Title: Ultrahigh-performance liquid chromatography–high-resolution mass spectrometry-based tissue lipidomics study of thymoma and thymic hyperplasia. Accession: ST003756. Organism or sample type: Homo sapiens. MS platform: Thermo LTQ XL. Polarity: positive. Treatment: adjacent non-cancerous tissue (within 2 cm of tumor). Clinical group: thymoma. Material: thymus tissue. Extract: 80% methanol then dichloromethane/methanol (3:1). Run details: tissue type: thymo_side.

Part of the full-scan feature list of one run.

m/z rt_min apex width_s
764.606 11.71 5.7e4 18
611.606 11.71 7.9e3 16
762.567 11.71 4.2e3 15
662.569 11.75 7.7e3 14
972.782 11.75 6.4e3 76
273.493 11.75 4.4e3 26
781.616 11.75 3.2e3 13
794.773 11.75 3.0e3 63
789.645 11.78 4.7e3 4
759.603 11.78 3.5e3 17
975.802 11.78 3.0e3 44
788.580 11.80 9.7e3 19
762.641 11.80 5.7e3 10
788.541 11.80 3.9e3 20
762.656 11.80 3.0e3 13
796.581 11.82 8.6e3 15
196.809 11.82 6.6e3 9
829.596 11.82 3.3e3 20
974.798 11.84 4.7e3 42
197.156 11.85 2.8e3 23
792.625 11.87 3.5e3 13
788.652 11.89 1.1e4 15
810.595 11.89 6.3e3 23
788.664 11.89 4.5e3 21
788.550 11.89 3.9e3 26
904.582 11.89 3.6e3 25
789.585 11.91 4.8e3 20
788.683 11.91 4.4e3 20
788.561 11.91 3.8e3 14
788.515 11.91 3.2e3 9
196.809 11.93 6.6e3 20
788.722 11.93 2.9e3 9
734.604 11.96 2.8e3 17
788.566 11.98 3.1e3 11
592.564 12.02 4.9e3 20
198.696 12.02 3.8e3 45
198.699 12.04 4.2e3 20
994.751 12.06 5.6e3 24
578.584 12.07 1.3e4 19
966.719 12.09 3.7e3 33
